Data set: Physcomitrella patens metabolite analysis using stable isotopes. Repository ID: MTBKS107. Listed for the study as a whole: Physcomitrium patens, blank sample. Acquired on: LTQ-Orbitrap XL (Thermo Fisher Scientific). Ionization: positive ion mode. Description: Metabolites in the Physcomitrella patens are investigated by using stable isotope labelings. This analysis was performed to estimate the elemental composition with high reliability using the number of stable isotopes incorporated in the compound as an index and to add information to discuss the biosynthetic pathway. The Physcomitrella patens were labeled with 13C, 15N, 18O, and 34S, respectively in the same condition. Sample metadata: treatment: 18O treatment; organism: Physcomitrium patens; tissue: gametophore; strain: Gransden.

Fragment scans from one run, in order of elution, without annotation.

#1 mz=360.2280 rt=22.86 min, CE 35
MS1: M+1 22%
strong (>30%): 159.1379 188.1286 255.1508 256.1612 273.1831
medium (5-30%): 185.1805 205.0493 231.0657 274.2348 301.2000

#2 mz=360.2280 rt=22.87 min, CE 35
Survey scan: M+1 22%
strong (>30%): 159.1773 188.1483 255.1324 256.2152 273.2092
medium (5-30%): 130.1688 132.1725 205.1197 231.1388 274.2752

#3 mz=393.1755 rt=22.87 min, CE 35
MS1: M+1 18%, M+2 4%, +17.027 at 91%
strong (>30%): 145.0478 374.3736 375.1313
medium (5-30%): 127.0279 149.0775 271.2037 356.9150 370.8270 371.7135 384.0335

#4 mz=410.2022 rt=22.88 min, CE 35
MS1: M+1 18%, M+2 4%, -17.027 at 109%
strong (>30%): 392.8593
medium (5-30%): 374.9910 392.0776

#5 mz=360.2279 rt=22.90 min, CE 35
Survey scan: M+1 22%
strong (>30%): 159.1170 188.0943 255.1250 256.1359 273.2528
medium (5-30%): 187.1739 205.0775 274.2600 301.1733 314.1724

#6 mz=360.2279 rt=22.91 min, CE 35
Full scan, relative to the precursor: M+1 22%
strong (>30%): 159.1519 188.1274 255.2307 256.1888 273.1265
medium (5-30%): 130.1619 132.1640 187.1393 205.0914 274.1669

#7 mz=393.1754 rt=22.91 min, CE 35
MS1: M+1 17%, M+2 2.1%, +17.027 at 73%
strong (>30%): 144.9815 375.0474
medium (5-30%): 127.1403 149.1045 271.2436 339.0200 357.0336 370.8148 374.2028 383.9586

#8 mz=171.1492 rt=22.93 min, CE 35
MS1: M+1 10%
strong (>30%): 89.1225
medium (5-30%): 130.1322 153.0800

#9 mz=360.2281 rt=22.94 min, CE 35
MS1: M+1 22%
strong (>30%): 159.1577 188.0901 255.1543 256.1856 273.1438
medium (5-30%): 130.0926 132.0114 187.1560 205.1487 274.1626

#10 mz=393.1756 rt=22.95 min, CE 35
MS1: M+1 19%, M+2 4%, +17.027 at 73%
strong (>30%): 144.9576 357.1002 374.9368
medium (5-30%): 127.1324 149.0852 150.0554 339.1904 356.3183 374.3234
weak (<5%): 231.0916

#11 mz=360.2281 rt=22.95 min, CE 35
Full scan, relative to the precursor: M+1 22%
strong (>30%): 159.1415 188.1401 255.1233 256.1290 273.1660 274.2840
medium (5-30%): 132.1214 187.2105 205.0871 226.1285

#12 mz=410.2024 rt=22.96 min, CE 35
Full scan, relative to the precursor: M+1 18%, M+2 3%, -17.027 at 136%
strong (>30%): 392.7785

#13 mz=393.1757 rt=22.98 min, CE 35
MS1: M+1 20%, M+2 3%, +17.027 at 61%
strong (>30%): 144.9704 356.9919 374.9510
medium (5-30%): 127.0879 149.1034 231.0346 338.9979 374.3250
weak (<5%): 187.1502 356.3226

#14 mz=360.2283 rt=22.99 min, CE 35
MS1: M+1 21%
strong (>30%): 159.1264 188.1380 255.1210 256.1683 273.1536
medium (5-30%): 132.1300 187.1629 205.0492 231.1328 301.1657

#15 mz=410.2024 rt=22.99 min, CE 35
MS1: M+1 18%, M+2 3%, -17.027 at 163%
strong (>30%): 392.8747
medium (5-30%): 392.1809

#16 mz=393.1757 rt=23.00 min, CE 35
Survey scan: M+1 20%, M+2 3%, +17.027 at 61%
strong (>30%): 145.0179 146.0886 358.0039 374.9316 376.0462
medium (5-30%): 127.0233 339.6667 356.9114 372.7428 385.3655

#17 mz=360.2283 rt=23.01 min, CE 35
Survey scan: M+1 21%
strong (>30%): 159.1491 188.2055 189.1136 255.1994 256.1654 257.1993 273.1465 274.2032
medium (5-30%): 187.1078 205.1578

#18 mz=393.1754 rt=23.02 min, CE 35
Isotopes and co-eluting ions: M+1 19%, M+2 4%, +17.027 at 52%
strong (>30%): 127.1457 144.9644 356.9455 374.8252
medium (5-30%): 149.0657 231.1116 339.1770
weak (<5%): 187.1439 248.8860 356.3331

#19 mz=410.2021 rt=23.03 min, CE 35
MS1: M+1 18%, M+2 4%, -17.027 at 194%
strong (>30%): 392.8964
medium (5-30%): 392.2692

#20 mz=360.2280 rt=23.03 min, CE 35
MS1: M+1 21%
strong (>30%): 159.1162 188.0851 255.1530 256.2202 273.1687
medium (5-30%): 130.1697 132.1765 205.1437 231.1736 301.2196

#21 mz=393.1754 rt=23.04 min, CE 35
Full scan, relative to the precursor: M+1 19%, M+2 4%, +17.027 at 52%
strong (>30%): 145.1143 146.0577 357.9983 374.8331 375.9815
medium (5-30%): 339.9860 357.0313 359.0087 377.4668 378.8421

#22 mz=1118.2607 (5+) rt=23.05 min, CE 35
strong (>30%): 1105.4877 1335.6100 1355.9904 1356.7126 1369.1960 1372.6423
medium (5-30%): 1084.5851 1331.9647 1352.4849 1361.0270

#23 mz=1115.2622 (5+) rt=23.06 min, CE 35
strong (>30%): 1331.3326 1332.5997 1352.8597 1354.0734 1365.1981
medium (5-30%): 1081.0652 1082.0446 1357.5498 1368.6803 1369.4470

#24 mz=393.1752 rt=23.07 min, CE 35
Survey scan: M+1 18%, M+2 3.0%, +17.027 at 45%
strong (>30%): 145.0278 356.9375 374.8874
medium (5-30%): 127.0948 149.0988 231.0612 339.1409
weak (<5%): 249.2275

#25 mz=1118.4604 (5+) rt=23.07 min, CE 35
strong (>30%): 1084.8975 1356.7209 1372.6212
medium (5-30%): 1327.7557 1331.4413 1335.9089 1352.2533 1360.9832 1368.1780 1369.1967

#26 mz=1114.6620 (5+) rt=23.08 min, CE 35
strong (>30%): 1081.3301 1312.8828 1330.6655 1331.7257 1352.3412 1363.9824 1365.0051 1368.4242
medium (5-30%): 1327.6871 1356.6681

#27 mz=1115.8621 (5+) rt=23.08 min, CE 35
strong (>30%): 1081.6199 1279.7443 1328.5447 1331.7804 1352.7888 1353.5454 1356.9844 1364.6761 1365.5304 1368.8373

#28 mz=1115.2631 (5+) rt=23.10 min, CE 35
strong (>30%): 1081.3162 1081.9923 1330.7423 1352.6234 1353.4084 1354.0131 1356.8290 1365.0964 1368.6312 1369.5657

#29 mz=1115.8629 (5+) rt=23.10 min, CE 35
strong (>30%): 1081.4226 1332.0598 1348.7596 1352.8516 1353.6115 1357.4144 1364.8428 1365.8921 1369.4969 1371.6366

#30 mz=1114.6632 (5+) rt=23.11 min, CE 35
strong (>30%): 1278.8508 1327.5002 1330.5624 1331.7960 1352.2839 1356.4287 1368.6820
medium (5-30%): 1080.9595 1336.0122 1364.9316

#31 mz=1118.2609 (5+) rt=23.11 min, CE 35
strong (>30%): 1084.5564 1100.1096 1331.6371 1334.8480 1336.0000 1352.4750 1356.0416 1356.9091 1360.5023 1372.7201

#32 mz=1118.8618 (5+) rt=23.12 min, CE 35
strong (>30%): 1084.7860 1105.6221 1335.1519 1356.3228 1357.0376 1361.2010 1368.8320 1369.5319 1372.6517 1373.3828

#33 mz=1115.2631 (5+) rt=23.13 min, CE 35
strong (>30%): 1081.1809 1352.1556 1353.1243 1354.1663 1356.4612 1364.5645 1366.0629 1368.9100 1369.9845
medium (5-30%): 1328.1628

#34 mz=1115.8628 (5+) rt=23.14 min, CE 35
strong (>30%): 1081.9600 1279.6896 1328.3048 1331.1869 1348.4603 1352.9547 1353.7316 1356.9574 1365.3798 1369.0194

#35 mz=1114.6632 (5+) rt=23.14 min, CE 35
strong (>30%): 1081.1533 1331.8115 1352.4620 1356.4469 1364.8881 1368.3572
medium (5-30%): 1279.0026 1312.8254 1327.2272 1347.9712

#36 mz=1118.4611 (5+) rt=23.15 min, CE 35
strong (>30%): 1084.8656 1105.6575 1279.1050 1331.8049 1334.8881 1356.4456 1357.0789 1361.0809 1368.7223 1372.9014

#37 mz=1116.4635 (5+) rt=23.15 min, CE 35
strong (>30%): 1353.8529 1357.9336
medium (5-30%): 1081.9683 1082.6619 1280.1527 1332.6210 1349.2279 1365.3317 1366.1273 1369.5897

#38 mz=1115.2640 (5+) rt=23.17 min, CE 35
strong (>30%): 1081.4275 1279.6730 1328.5961 1331.4808 1352.2451 1352.9169 1353.7406 1356.8600 1364.7675 1369.1829

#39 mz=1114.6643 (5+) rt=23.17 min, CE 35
strong (>30%): 1081.0312 1278.8293 1327.5640 1331.5236 1351.9515 1352.6436 1356.3235 1360.8457 1365.0447 1368.5435

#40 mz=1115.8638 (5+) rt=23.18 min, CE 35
strong (>30%): 1081.7416 1097.8242 1279.4158 1349.0176 1352.6339 1353.4447 1357.4312 1365.2535 1368.9762 1369.5873

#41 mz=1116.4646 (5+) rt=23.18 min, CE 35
strong (>30%): 1082.2068 1328.9171 1333.1864 1353.6569 1354.4648 1357.5835 1365.9768 1369.5946
medium (5-30%): 1279.8971 1324.8978

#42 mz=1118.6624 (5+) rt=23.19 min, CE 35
strong (>30%): 1084.5051 1279.2319 1332.2762 1356.4261 1357.2130 1361.0801 1368.9791 1373.2524
medium (5-30%): 1335.3225 1352.6727

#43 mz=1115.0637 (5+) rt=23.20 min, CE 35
strong (>30%): 1081.9529 1331.7587 1332.8755 1336.2411 1352.4741 1353.4398 1357.0249 1364.5822 1365.7234 1369.1261

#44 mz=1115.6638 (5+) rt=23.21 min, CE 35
strong (>30%): 1081.6805 1328.0006 1331.0365 1332.0953 1348.0826 1352.7504 1353.5055 1357.0951 1365.1130 1369.1036

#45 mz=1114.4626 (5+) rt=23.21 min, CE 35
strong (>30%): 1081.0222 1278.8152 1327.4650 1330.7052 1331.7621 1347.6100 1352.2490 1356.3619 1364.0592 1368.3048

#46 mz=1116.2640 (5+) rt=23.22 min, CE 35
strong (>30%): 1081.7627 1353.3351 1357.5093
medium (5-30%): 1280.4124 1328.4852 1331.7496 1337.0581 1354.4030 1365.8986 1369.3159

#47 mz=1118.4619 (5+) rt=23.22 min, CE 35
strong (>30%): 1356.6898 1360.9302 1369.2545 1372.9279
medium (5-30%): 1084.4094 1098.3735 1105.4248 1335.5188 1352.2416 1364.3131

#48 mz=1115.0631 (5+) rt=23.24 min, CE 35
strong (>30%): 1081.4459 1327.5555 1352.2977 1352.9104 1353.7008 1357.1365 1365.4303 1366.2806 1368.4303
medium (5-30%): 1331.8815

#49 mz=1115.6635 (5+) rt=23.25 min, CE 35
strong (>30%): 1352.7892 1369.2932
medium (5-30%): 1081.3829 1279.2257 1327.9923 1353.7863 1356.6027 1357.3744 1365.2551 1371.8627

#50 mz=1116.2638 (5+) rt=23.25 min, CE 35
strong (>30%): 1081.9438 1328.9258 1353.5131 1365.9135 1369.6458
medium (5-30%): 1097.6658 1331.3793 1332.4095 1333.4250 1357.8824

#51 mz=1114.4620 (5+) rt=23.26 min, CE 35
strong (>30%): 1080.8132 1278.8145 1327.4424 1331.5305 1335.6653 1352.2894 1368.2034
medium (5-30%): 1347.7139 1355.9645 1364.7098

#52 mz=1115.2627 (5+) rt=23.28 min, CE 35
strong (>30%): 1082.0170 1352.9840 1354.0209 1368.8053 1369.7538
medium (5-30%): 1327.8344 1348.1722 1356.4181 1357.2781 1365.2561

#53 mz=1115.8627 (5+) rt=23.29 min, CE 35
strong (>30%): 1081.8168 1328.2008 1332.3077 1352.8788 1353.7701 1356.9580 1365.1637 1365.9724 1369.2523
medium (5-30%): 1279.5625

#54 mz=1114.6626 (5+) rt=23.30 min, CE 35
strong (>30%): 1278.9740 1327.4948 1331.7926 1347.9922 1352.2609 1364.7544 1368.3802 1370.9386
medium (5-30%): 1081.3040 1323.9868

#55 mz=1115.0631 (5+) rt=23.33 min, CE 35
strong (>30%): 1080.9705 1097.0933 1331.7205 1348.2477 1352.1185 1352.9000 1356.5143 1364.3331 1365.1663 1368.8158

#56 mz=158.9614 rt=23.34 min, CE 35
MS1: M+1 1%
strong (>30%): 96.9871
medium (5-30%): 114.9371 117.0139 118.0777 129.0614
weak (<5%): 101.0416 106.9670

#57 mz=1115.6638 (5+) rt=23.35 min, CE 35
strong (>30%): 1352.8159 1365.5742
medium (5-30%): 1081.8376 1279.4402 1328.3926 1332.0508 1353.7679 1356.5216 1368.6051 1369.5947

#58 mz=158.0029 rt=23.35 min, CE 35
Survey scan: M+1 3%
strong (>30%): 117.0003
medium (5-30%): 106.9745

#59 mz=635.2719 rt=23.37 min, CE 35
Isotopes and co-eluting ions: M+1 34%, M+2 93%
strong (>30%): 617.1898 618.2606
medium (5-30%): 480.2473 498.1831
weak (<5%): 589.2917

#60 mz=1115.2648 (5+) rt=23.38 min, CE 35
strong (>30%): 1331.7339 1352.6254 1365.2750 1368.5446
medium (5-30%): 1081.5303 1279.1338 1328.2438 1348.2266 1353.3212 1356.5620

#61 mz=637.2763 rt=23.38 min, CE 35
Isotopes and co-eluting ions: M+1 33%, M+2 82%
strong (>30%): 618.4796 619.2778
medium (5-30%): 482.2817 500.1949 617.3951
weak (<5%): 591.3072

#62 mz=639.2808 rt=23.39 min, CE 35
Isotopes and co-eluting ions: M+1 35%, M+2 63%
strong (>30%): 621.2291
medium (5-30%): 502.1839 593.3073 619.3172 620.2574
weak (<5%): 484.3479

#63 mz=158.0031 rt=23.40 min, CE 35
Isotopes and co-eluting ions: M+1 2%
strong (>30%): 116.9990
medium (5-30%): 106.9963

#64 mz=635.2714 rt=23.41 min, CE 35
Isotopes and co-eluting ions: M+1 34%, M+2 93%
strong (>30%): 617.1862 618.2557
medium (5-30%): 480.2183 498.1403 589.2590

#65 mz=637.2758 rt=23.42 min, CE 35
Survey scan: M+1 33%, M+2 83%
strong (>30%): 619.3022
medium (5-30%): 482.3409 500.2871 591.3958 617.2437 618.4536

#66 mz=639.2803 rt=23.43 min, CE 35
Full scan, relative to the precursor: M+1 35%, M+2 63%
strong (>30%): 621.3466
medium (5-30%): 484.2543 502.1776 593.2387 619.2424 620.4020
weak (<5%): 611.2101 618.5752

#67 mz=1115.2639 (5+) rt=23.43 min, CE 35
strong (>30%): 1081.2427 1279.6283 1328.0718 1331.4930 1348.4690 1352.3309 1353.0317 1356.4900 1365.0072 1368.9760

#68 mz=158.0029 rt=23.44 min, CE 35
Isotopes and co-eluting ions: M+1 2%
strong (>30%): 117.0117
medium (5-30%): 107.0873

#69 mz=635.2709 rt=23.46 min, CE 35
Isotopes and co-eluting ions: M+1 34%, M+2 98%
strong (>30%): 617.2311
medium (5-30%): 498.1936 589.3314 618.2442
weak (<5%): 480.1785 607.1504

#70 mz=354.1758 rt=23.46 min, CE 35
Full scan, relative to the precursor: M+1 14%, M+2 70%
strong (>30%): 230.9449 318.9048
medium (5-30%): 127.0543 249.1056 300.9145 318.2124
weak (<5%): 105.1111 266.0147

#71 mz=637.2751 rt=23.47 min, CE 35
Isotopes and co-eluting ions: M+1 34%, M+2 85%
strong (>30%): 618.7559 619.3682
medium (5-30%): 482.1785 500.1099 591.3675 609.0754 617.1696
weak (<5%): 470.0167 474.2372

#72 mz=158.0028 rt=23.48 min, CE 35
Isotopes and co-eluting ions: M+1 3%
strong (>30%): 116.9705
medium (5-30%): 107.0047

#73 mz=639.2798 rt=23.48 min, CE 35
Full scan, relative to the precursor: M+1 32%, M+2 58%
strong (>30%): 621.2974
medium (5-30%): 484.3479 502.1467 591.0401 593.0999 611.2648 619.1046 620.5544
weak (<5%): 474.2009 610.5771

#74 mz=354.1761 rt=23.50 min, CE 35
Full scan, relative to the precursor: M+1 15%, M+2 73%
strong (>30%): 230.9465 318.8626
medium (5-30%): 248.9445 300.9391 318.2365 319.9093 335.1982
weak (<5%): 105.0489 127.1205 337.1045

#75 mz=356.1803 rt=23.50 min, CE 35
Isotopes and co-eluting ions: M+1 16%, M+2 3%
strong (>30%): 230.9464 320.8343
medium (5-30%): 249.0848 302.9977 320.0888
weak (<5%): 127.0957

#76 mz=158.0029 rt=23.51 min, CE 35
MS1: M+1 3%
strong (>30%): 117.0562
medium (5-30%): 107.1008

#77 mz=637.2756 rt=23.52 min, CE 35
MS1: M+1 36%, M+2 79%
strong (>30%): 619.1559
medium (5-30%): 591.3538 609.3121 617.2661
weak (<5%): 472.1695 474.2167 482.2011 500.2554 589.1876

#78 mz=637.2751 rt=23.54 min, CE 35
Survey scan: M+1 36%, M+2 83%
strong (>30%): 617.1939 618.3657 619.3009
medium (5-30%): 472.2269 589.2532 590.4538 591.2764 607.1987 609.1877 620.2015

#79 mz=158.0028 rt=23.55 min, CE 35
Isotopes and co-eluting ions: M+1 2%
strong (>30%): 117.0003
medium (5-30%): 107.1000

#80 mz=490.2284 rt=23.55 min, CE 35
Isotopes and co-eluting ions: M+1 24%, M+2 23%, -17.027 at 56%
strong (>30%): 207.1074 224.9711 472.2187 472.9787
medium (5-30%): 151.1773 179.0647 230.9679 437.1584 455.0188 471.3370

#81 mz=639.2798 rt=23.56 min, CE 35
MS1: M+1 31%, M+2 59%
strong (>30%): 621.2551
medium (5-30%): 474.2440 476.2683 502.1544 591.3474 593.3479 610.3297 611.3016 619.2277 620.3697

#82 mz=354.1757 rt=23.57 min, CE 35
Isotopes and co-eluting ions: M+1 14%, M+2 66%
strong (>30%): 318.7770
medium (5-30%): 231.1090 249.1223 301.0960 331.1143 336.1690
weak (<5%): 127.1173

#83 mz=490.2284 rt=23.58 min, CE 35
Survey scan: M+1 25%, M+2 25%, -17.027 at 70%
strong (>30%): 207.0959 225.1693 472.7713
medium (5-30%): 151.1018 179.1375 231.0508 437.2089 454.8992 471.2740 472.0251

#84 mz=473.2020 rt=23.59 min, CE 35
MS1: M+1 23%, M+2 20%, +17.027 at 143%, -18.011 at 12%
strong (>30%): 207.0322 225.1369 455.0323
medium (5-30%): 149.1944 167.1026 315.1834 335.2888 414.9443 437.1798 454.2658

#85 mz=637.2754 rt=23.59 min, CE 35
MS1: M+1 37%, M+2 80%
strong (>30%): 619.2658
medium (5-30%): 472.1898 474.2131 500.2014 590.5154 591.3578 608.3492 609.3417 617.1346 618.3983

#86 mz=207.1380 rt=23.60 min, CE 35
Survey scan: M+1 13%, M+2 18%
strong (>30%): 151.0826
medium (5-30%): 165.0660 189.1229
weak (<5%): 149.1447 171.2109

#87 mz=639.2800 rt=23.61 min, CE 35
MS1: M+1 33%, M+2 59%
strong (>30%): 620.5206 621.2687
medium (5-30%): 474.0109 484.0468 502.2313 591.1484 593.1931 611.1863 618.5037 619.2396

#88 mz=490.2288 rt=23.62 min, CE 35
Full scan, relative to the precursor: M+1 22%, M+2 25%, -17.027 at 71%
strong (>30%): 207.0745 224.9586
medium (5-30%): 151.1385 179.0992 230.9620 436.8504 455.0037 471.4468
weak (<5%): 189.1185 249.0629

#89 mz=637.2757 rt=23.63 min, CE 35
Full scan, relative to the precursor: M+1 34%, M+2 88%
strong (>30%): 619.1351
medium (5-30%): 472.1128 474.2104 590.7527 591.3663 608.3948 609.2928 617.3588
weak (<5%): 500.2654 589.2538

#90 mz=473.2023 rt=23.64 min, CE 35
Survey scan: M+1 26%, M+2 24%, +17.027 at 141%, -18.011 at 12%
strong (>30%): 207.1495 225.0304 436.8910 454.0737 455.1021
medium (5-30%): 147.1861 167.0749 179.1958 249.0981 463.7721

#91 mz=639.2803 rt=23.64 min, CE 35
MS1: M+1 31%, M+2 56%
strong (>30%): 620.3801 621.2029
medium (5-30%): 474.2096 476.2168 591.2799 592.2293 593.2075 610.2046 611.2278 619.2520

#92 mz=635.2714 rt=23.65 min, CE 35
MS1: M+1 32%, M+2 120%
strong (>30%): 617.1772
medium (5-30%): 472.2263 480.2997 498.1426 589.2336 607.2650
weak (<5%): 454.2179 468.2858

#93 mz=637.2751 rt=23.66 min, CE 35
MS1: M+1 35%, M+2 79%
strong (>30%): 617.2397 618.2630 619.2442
medium (5-30%): 472.2239 589.2803 590.3069 591.2761 607.1783 609.2650 620.2241

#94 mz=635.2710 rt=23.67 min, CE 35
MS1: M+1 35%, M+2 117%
strong (>30%): 617.2076
medium (5-30%): 472.2046 480.2914 589.2320 607.1649
weak (<5%): 454.1459 468.1938 470.1843 498.1807

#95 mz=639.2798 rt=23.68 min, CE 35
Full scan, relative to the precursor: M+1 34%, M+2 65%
strong (>30%): 620.2578 621.2018
medium (5-30%): 474.1860 476.2794 591.3146 592.2519 593.2962 610.4510 611.2924 619.2177

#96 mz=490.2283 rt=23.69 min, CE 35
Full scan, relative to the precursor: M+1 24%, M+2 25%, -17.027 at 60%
strong (>30%): 207.0047 225.1468 454.8170 472.6541
medium (5-30%): 151.1431 179.1709 230.9635 437.1057 471.7338 480.4998

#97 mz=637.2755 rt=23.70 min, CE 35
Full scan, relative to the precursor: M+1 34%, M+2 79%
strong (>30%): 617.1841 618.4485 619.2620
medium (5-30%): 472.0612 589.2484 591.2041 592.2592 607.1650 609.2378 620.2221

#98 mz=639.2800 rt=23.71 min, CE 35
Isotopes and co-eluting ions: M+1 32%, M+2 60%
strong (>30%): 620.2558 621.2692
medium (5-30%): 474.2217 591.3069 592.4116 593.3032 610.0489 611.1398 618.3810 619.3710

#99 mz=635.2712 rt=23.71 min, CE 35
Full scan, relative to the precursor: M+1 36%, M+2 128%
strong (>30%): 617.1403
medium (5-30%): 454.2716 472.2095 480.3439 589.2529 607.1718
weak (<5%): 470.1425 498.1192

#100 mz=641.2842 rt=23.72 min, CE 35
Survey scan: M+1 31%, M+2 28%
strong (>30%): 621.2643 622.4382 623.2053
medium (5-30%): 476.2112 504.2040 593.2491 595.3654 612.3444 613.2867 620.3226
